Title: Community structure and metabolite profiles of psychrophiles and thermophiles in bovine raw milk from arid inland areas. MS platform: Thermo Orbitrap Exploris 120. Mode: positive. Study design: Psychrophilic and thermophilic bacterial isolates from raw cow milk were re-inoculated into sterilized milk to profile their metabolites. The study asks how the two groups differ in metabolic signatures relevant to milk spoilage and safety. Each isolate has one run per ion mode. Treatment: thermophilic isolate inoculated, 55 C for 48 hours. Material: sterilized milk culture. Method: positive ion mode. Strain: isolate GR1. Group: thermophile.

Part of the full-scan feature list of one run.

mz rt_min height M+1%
213.1491 4.99 1.9e5 11
421.1452 4.99 5.3e4 -
471.2202 4.99 5.2e4 -
355.8067 4.99 4.9e4 -
426.1718 4.99 1.2e5 31
426.1944 4.99 8.2e4 31
599.5025 4.99 6.7e4 35
149.1328 4.99 6.6e4 -
708.5142 4.99 6.3e4 49
260.2591 4.99 3.9e4 -
204.5957 5.00 1.1e5 25
205.6148 5.00 9.7e4 29
715.4086 5.00 9.0e4 42
339.1575 5.00 2.0e5 24
354.2648 5.00 1.2e5 20
313.2383 5.00 1.1e5 -
375.2131 5.00 6.1e4 -
216.1040 5.00 4.9e4 -
683.4720 5.00 4.2e4 -
195.5904 5.00 4.1e4 -
140.0685 5.01 2.9e5 7
173.1177 5.01 1.4e5 -
268.0638 5.01 1.2e5 14
155.1071 5.01 9.0e4 -
366.1498 5.01 6.5e4 27
213.6011 5.01 5.6e4 -
423.1403 5.01 4.4e4 -
542.8428 5.01 4.2e4 -
109.1015 5.01 1.1e5 -
278.2408 5.02 4.3e4 -
255.1577 5.02 4.1e4 -
144.1387 5.02 1.9e5 -
678.3886 5.02 4.5e4 -
299.1839 5.02 3.9e4 -
207.1422 5.03 1.3e5 -
266.2485 5.03 5.2e4 -
224.2379 5.03 4.5e4 -
129.0702 5.04 5.2e4 -
228.2692 5.05 6.8e4 -
263.1627 5.05 4.8e4 -
